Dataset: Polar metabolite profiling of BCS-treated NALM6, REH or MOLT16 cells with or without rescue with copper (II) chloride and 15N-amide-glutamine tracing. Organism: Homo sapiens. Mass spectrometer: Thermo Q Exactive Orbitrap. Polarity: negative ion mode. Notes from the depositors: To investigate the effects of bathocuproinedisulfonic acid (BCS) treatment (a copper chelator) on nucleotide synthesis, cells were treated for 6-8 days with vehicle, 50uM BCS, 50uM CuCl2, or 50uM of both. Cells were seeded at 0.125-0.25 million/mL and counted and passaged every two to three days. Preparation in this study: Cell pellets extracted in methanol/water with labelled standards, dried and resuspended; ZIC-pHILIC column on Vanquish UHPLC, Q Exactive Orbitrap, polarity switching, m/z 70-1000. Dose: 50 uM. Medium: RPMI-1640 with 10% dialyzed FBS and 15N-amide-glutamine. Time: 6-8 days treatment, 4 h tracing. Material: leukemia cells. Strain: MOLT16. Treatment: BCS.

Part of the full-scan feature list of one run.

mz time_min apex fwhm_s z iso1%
367.051 11.78 3.1e5 13 - -
453.090 11.78 2.4e5 27 1 29
140.982 11.78 2.1e5 10 - -
353.054 11.78 2.0e5 14 - -
318.095 11.78 1.8e5 13 - -
673.072 11.78 1.7e5 10 1 19
180.540 11.78 1.7e5 15 - -
117.992 11.78 1.5e5 9 - -
441.051 11.80 1.3e6 12 - -
443.014 11.80 4.4e5 13 1 21
383.065 11.80 1.9e5 9 - -
100.989 11.80 1.8e6 15 - -
409.100 11.80 7.7e5 19 1 22
578.961 11.80 2.9e5 22 1 31
279.036 11.80 2.0e5 15 - -
308.073 11.80 2.0e5 15 - -
419.069 11.80 1.9e5 13 - -
269.015 11.80 1.6e5 42 - -
151.053 11.80 1.6e5 39 - -
173.027 11.80 1.5e5 18 - -
191.038 11.80 1.5e5 18 - -
457.025 11.80 1.4e5 10 1 15
439.022 11.82 1.9e5 14 - -
285.026 11.82 1.8e5 14 - -
336.058 11.83 8.5e5 17 1 15
345.058 11.83 7.8e5 27 - -
304.000 11.83 5.9e5 10 - -
611.146 11.83 2.6e5 13 1 30
277.018 11.83 2.5e5 16 - -
148.035 11.83 2.3e5 21 - -
442.054 11.83 2.3e5 11 - -
247.008 11.83 1.9e5 7 - -
229.084 11.83 1.9e5 20 - -
737.998 11.83 1.4e5 10 - -
208.952 11.83 1.4e5 7 - -
242.032 11.85 6.5e5 15 1 9
305.063 11.85 5.9e5 14 - -
338.967 11.85 2.5e5 15 - -
324.058 11.85 1.6e5 18 - -
304.997 11.85 2.3e6 9 1 10
617.154 11.85 7.4e5 13 1 20
340.983 11.85 6.0e5 12 1 11
321.008 11.85 5.9e5 17 1 20
245.012 11.85 4.7e5 11 - -
262.026 11.85 2.4e5 10 - -
651.077 11.85 1.8e5 9 1 32
215.057 11.85 1.8e5 21 - -
396.971 11.85 1.8e5 10 - -
301.068 11.85 1.8e5 22 - -
185.988 11.85 1.7e5 30 - -
263.022 11.87 6.8e5 11 1 9
88.991 11.88 7.1e5 12 - -
99.009 11.88 5.9e5 54 - -
88.986 11.88 5.2e5 16 - -
410.991 11.88 3.6e5 9 1 24
259.008 11.88 1.7e5 12 - -
322.984 11.88 1.6e5 9 - -
418.960 11.90 5.6e5 11 1 15
201.053 11.90 1.1e6 18 - -
128.970 11.90 1.1e6 15 1 11
322.972 11.90 8.7e5 11 - -
233.012 11.90 6.2e5 12 - -
235.028 11.90 6.1e5 16 1 8
299.917 11.90 4.9e5 10 1 34
161.028 11.90 4.5e5 15 - -
221.939 11.90 4.1e5 11 - -
200.954 11.90 3.8e5 12 - -
221.945 11.90 3.5e5 12 - -
289.002 11.90 2.3e5 15 - -
132.000 11.90 1.9e5 15 - -
425.058 11.90 1.8e5 16 - -
245.042 11.90 1.6e5 12 - -
232.016 11.90 1.6e5 13 - -
144.947 11.90 1.6e5 15 - -
234.031 11.90 1.5e5 9 - -
290.949 11.92 7.2e5 12 1 19
132.997 11.93 7.6e5 13 - -
204.981 11.93 6.1e5 13 - -
292.068 11.93 5.4e5 25 1 13
202.943 11.93 4.9e5 12 - -
154.949 11.93 4.4e5 12 - -
304.012 11.93 4.0e5 15 - -
219.063 11.93 3.4e5 15 - -
588.077 11.93 1.8e5 15 - -
323.007 11.93 1.8e5 11 - -
203.984 11.93 1.6e5 7 - -
197.978 11.93 1.4e5 9 - -
282.958 11.95 1.6e5 8 - -
296.027 11.95 8.5e5 26 1 10
278.016 11.95 8.1e5 20 1 13
376.895 11.95 4.5e5 6 1 19
263.053 11.95 4.1e5 12 - -
226.933 11.95 3.4e5 10 - -
222.937 11.95 3.4e5 11 - -
300.914 11.95 3.4e5 11 - -
322.023 11.95 2.7e5 13 - -
149.956 11.95 2.3e5 13 - -
222.944 11.95 2.2e5 7 - -
165.035 11.95 1.9e5 10 - -
320.993 11.97 1.7e5 15 - -
273.007 11.98 8.1e5 3 - -
265.021 11.98 7.5e5 3 - -
110.972 11.98 6.9e5 16 - -
291.017 11.98 2.4e5 3 - -
272.010 11.98 2.0e5 3 - -
312.943 11.98 1.8e5 12 - -
232.047 11.98 1.5e5 14 - -
335.063 12.00 1.0e6 75 - -
200.966 12.00 5.5e5 16 - -
319.985 12.00 2.3e5 16 - -
473.070 12.02 2.2e5 38 - -
210.973 12.03 1.2e6 16 - -
261.073 12.03 2.1e5 12 - -
432.986 12.03 1.5e5 15 - -
307.031 12.03 1.4e5 22 - -
288.950 12.05 1.2e6 13 - -
209.977 12.05 3.2e5 16 - -
270.940 12.05 2.6e5 18 - -
248.078 12.05 2.2e5 15 - -
203.021 12.05 1.5e5 19 - -
366.928 12.05 1.5e5 13 - -
289.950 12.05 1.5e5 13 - -
287.954 12.08 3.2e5 17 - -
231.052 12.08 1.7e5 15 - -
601.129 12.08 1.4e5 18 1 18
255.063 12.10 1.4e5 13 - -
320.063 12.12 1.5e6 17 1 14
611.113 12.12 2.2e5 22 1 35
594.927 12.13 4.2e5 12 1 32
78.959 12.13 1.7e5 14 - -
257.982 12.15 1.5e6 3 1 13
423.024 12.15 1.4e6 3 - -
391.034 12.15 7.5e5 3 - -
409.044 12.15 5.8e5 37 1 14
393.050 12.15 5.3e5 3 - -
381.049 12.15 5.1e5 3 - -
273.007 12.15 5.0e5 3 - -
364.992 12.15 4.1e5 3 1 21
422.027 12.15 3.0e5 5 - -
407.028 12.15 3.0e5 4 - -
404.028 12.15 2.5e5 9 1 16
379.033 12.15 2.3e5 3 - -
351.039 12.15 2.2e5 3 - -
408.048 12.15 1.8e5 37 - -
390.038 12.15 1.8e5 4 - -
421.043 12.15 1.7e5 3 - -
304.983 12.15 1.7e5 9 - -
273.073 12.15 1.6e5 17 - -
363.088 12.15 1.5e5 14 - -
235.010 12.15 8.8e5 13 - -
272.042 12.15 2.6e5 14 1 13
118.944 12.15 2.1e5 15 - -
443.027 12.17 1.6e5 11 - -
96.960 12.18 1.8e6 12 - -
251.963 12.18 1.6e6 15 - -
402.996 12.18 6.4e5 17 - -
390.982 12.18 5.7e5 39 1 15
138.972 12.18 1.4e5 12 - -
442.018 12.20 3.7e5 18 - -
186.006 12.20 6.1e5 17 - -
231.016 12.20 4.2e5 15 - -
142.016 12.20 3.2e5 20 - -
392.905 12.20 2.9e5 17 1 13
252.961 12.20 2.5e5 11 - -
78.959 12.20 2.1e5 14 - -
111.022 12.20 1.9e5 24 - -
174.042 12.23 2.1e5 17 - -
316.032 12.23 2.0e5 14 1 8
177.005 12.23 1.5e5 21 - -
389.986 12.23 1.5e5 41 - -
440.050 12.23 1.5e5 9 - -
264.037 12.25 1.5e5 16 - -
133.016 12.25 1.2e6 42 - -
252.463 12.25 3.4e5 15 - -
318.047 12.25 3.1e5 30 1 17
198.005 12.28 1.9e6 42 - -
125.026 12.28 5.5e5 17 - -
365.037 12.28 3.6e5 15 1 21
305.063 12.28 2.9e5 15 1 19
220.047 12.28 1.8e5 15 - -
171.140 12.28 1.4e5 93 - -
293.052 12.28 1.4e5 15 - -
216.016 12.30 1.5e6 17 1 8
124.018 12.30 1.1e6 14 - -
123.011 12.30 6.0e5 17 - -
244.047 12.33 4.6e5 12 1 11
155.020 12.33 3.6e5 17 - -
168.992 12.33 2.2e5 21 - -
199.009 12.33 1.5e5 41 - -
360.972 12.35 2.6e5 21 - -
128.037 12.38 9.4e5 6 - -
265.021 12.38 3.6e5 4 - -
364.992 12.38 2.3e5 3 - -
309.993 12.38 1.7e5 14 - -
393.050 12.38 1.4e5 4 - -
289.069 12.40 1.6e5 14 - -
388.967 12.41 3.4e5 14 1 11
361.053 12.41 3.0e5 12 - -
129.057 12.41 1.5e5 47 - -
360.069 12.43 2.7e5 14 1 22
